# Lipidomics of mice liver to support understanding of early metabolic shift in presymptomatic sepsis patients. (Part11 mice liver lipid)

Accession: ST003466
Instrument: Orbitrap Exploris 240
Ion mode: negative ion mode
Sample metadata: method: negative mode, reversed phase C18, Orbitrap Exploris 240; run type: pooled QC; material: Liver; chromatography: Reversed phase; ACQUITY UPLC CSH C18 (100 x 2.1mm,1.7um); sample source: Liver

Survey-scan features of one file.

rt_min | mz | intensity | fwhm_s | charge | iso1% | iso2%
5.64 | 755.133 | 3.0e5 | 7 | 1 | 60 | 44
5.64 | 254.957 | 1.5e5 | 15 | - | - | -
5.65 | 929.132 | 1.2e6 | 8 | 1 | 92 | -
5.65 | 1031.047 | 6.0e5 | 5 | - | - | -
5.65 | 983.051 | 3.1e5 | 6 | 1 | 75 | 95
5.65 | 1033.045 | 1.7e5 | 6 | 1 | 63 | -
5.65 | 1059.114 | 1.5e5 | 5 | 1 | 99 | 79
5.66 | 956.153 | 1.4e6 | 6 | 1 | 81 | 77
5.66 | 942.547 | 6.1e5 | 7 | 1 | 59 | 23
5.66 | 850.111 | 5.1e5 | 5 | 1 | 63 | 45
5.66 | 1055.130 | 5.0e5 | 6 | 1 | 76 | 60
5.66 | 1038.079 | 4.7e5 | 5 | 1 | 96 | 100
5.66 | 1004.519 | 4.1e5 | 6 | 1 | 53 | -
5.66 | 341.049 | 3.8e5 | 45 | - | - | -
5.66 | 864.531 | 2.3e5 | 7 | 1 | 60 | 44
5.66 | 822.116 | 1.7e5 | 5 | - | - | -
5.66 | 1027.134 | 1.7e5 | 6 | 1 | 101 | 83
5.66 | 878.147 | 1.5e5 | 6 | 1 | 61 | -
5.67 | 849.111 | 5.4e5 | 6 | - | - | -
5.67 | 299.002 | 4.4e5 | 31 | - | - | -
5.67 | 821.113 | 2.1e5 | 5 | - | - | -
5.67 | 965.158 | 2.1e5 | 5 | 1 | 95 | 89
5.67 | 823.115 | 2.0e5 | 5 | 1 | 36 | -
5.67 | 1010.534 | 1.9e5 | 8 | - | - | -
5.67 | 207.976 | 1.8e5 | 14 | - | - | -
5.67 | 494.244 | 1.7e5 | 19 | - | - | -
5.67 | 1081.476 | 1.4e5 | 7 | 1 | 49 | -
5.68 | 210.950 | 1.1e6 | 38 | - | - | -
5.68 | 256.955 | 1.0e6 | 45 | - | - | -
5.68 | 221.025 | 6.1e5 | 30 | - | - | -
5.68 | 346.018 | 2.9e5 | 17 | - | - | -
5.68 | 1013.490 | 2.2e5 | 7 | 1 | 61 | -
5.68 | 1072.506 | 1.9e5 | 7 | 1 | 72 | -
5.68 | 306.937 | 1.7e5 | 9 | - | - | -
5.68 | 228.960 | 1.5e5 | 19 | - | - | -
5.70 | 782.497 | 1.4e6 | 7 | 1 | 50 | 14
5.70 | 951.521 | 4.6e5 | 6 | 1 | 51 | 13
5.70 | 252.996 | 1.9e5 | 11 | - | - | -
5.70 | 804.478 | 1.5e5 | 11 | - | - | -
5.70 | 866.448 | 1.4e5 | 6 | 1 | 51 | -
5.71 | 493.242 | 6.5e5 | 16 | - | - | -
5.71 | 955.125 | 3.9e5 | 8 | - | - | -
5.71 | 828.479 | 2.8e5 | 6 | 1 | 51 | -
5.71 | 901.505 | 2.1e5 | 5 | 1 | 55 | -
5.71 | 880.097 | 1.6e5 | 3 | 1 | 53 | -
5.72 | 779.116 | 8.7e5 | 6 | 1 | 66 | 86
5.72 | 880.031 | 4.3e5 | 4 | - | - | -
5.72 | 892.531 | 2.4e5 | 8 | 1 | 51 | -
5.72 | 807.139 | 2.2e5 | 6 | - | - | -
5.72 | 890.449 | 2.1e5 | 7 | 1 | 43 | -
5.73 | 878.032 | 3.8e5 | 5 | 1 | 69 | -
5.73 | 810.508 | 2.9e5 | 6 | 1 | 52 | -
5.73 | 806.138 | 2.5e5 | 3 | - | - | -
5.73 | 894.085 | 2.5e5 | 4 | - | - | -
5.73 | 870.002 | 2.3e5 | 5 | - | - | -
5.73 | 868.003 | 1.7e5 | 6 | 1 | 79 | -
5.73 | 215.868 | 1.6e5 | 4 | - | - | -
5.73 | 843.167 | 1.5e5 | 7 | 1 | 64 | 65
5.74 | 817.158 | 1.2e6 | 6 | 1 | 82 | 68
5.74 | 848.040 | 7.0e5 | 5 | 1 | 70 | 86
5.74 | 747.117 | 6.1e5 | 5 | 1 | 59 | 24
5.74 | 727.107 | 5.4e5 | 6 | 1 | 70 | 53
5.74 | 838.011 | 5.3e5 | 6 | 1 | 63 | 101
5.74 | 655.067 | 4.9e5 | 5 | 1 | 49 | 50
5.74 | 801.119 | 3.9e5 | 6 | - | - | -
5.74 | 858.070 | 3.5e5 | 4 | - | - | -
5.74 | 952.051 | 3.5e5 | 5 | 1 | 62 | 77
5.74 | 802.121 | 3.2e5 | 7 | - | - | -
5.74 | 249.978 | 2.4e5 | 4 | - | - | -
5.74 | 893.091 | 1.7e5 | 3 | - | - | -
5.74 | 239.949 | 1.6e5 | 5 | - | - | -
5.74 | 942.021 | 1.5e5 | 6 | 1 | 81 | -
5.74 | 963.080 | 1.4e5 | 5 | - | - | -
5.75 | 774.529 | 1.1e6 | 7 | 1 | 46 | 12
5.75 | 979.130 | 7.6e5 | 6 | 1 | 85 | 77
5.75 | 853.135 | 5.6e5 | 5 | 1 | 82 | 91
5.75 | 880.152 | 3.6e5 | 5 | 1 | 74 | 63
5.75 | 951.137 | 3.3e5 | 5 | - | - | -
5.75 | 919.075 | 3.0e5 | 6 | 1 | 70 | 68
5.77 | 944.019 | 1.9e5 | 5 | 1 | 84 | 60
5.78 | 848.544 | 6.9e5 | 7 | 1 | 48 | -
5.78 | 204.974 | 1.5e5 | 37 | - | - | -
5.78 | 595.101 | 1.4e5 | 7 | 1 | 53 | 47
5.79 | 983.126 | 3.2e5 | 9 | 1 | 62 | 47
5.80 | 952.139 | 4.9e5 | 10 | - | - | -
5.80 | 1055.130 | 3.4e5 | 6 | 1 | 84 | -
5.80 | 965.158 | 2.7e5 | 7 | - | - | -
5.80 | 1059.108 | 1.7e5 | 6 | - | - | -
5.80 | 755.117 | 1.7e5 | 5 | 1 | 60 | -
5.82 | 956.151 | 1.4e6 | 7 | 1 | 82 | 77
5.82 | 935.125 | 6.8e5 | 8 | 1 | 61 | 38
5.82 | 983.051 | 5.0e5 | 5 | 1 | 74 | 86
5.82 | 966.158 | 2.7e5 | 6 | 1 | 84 | 46
5.82 | 1060.108 | 1.9e5 | 5 | 1 | 104 | 46
5.82 | 1054.134 | 1.6e5 | 7 | - | - | -
5.83 | 849.111 | 7.2e5 | 6 | 1 | 77 | 71
5.83 | 877.149 | 3.4e5 | 9 | 1 | 59 | -
5.83 | 821.115 | 2.7e5 | 7 | 1 | 55 | 55
5.84 | 1020.018 | 1.2e6 | 5 | 1 | 63 | 52
5.84 | 1018.020 | 7.3e5 | 6 | 1 | 83 | -
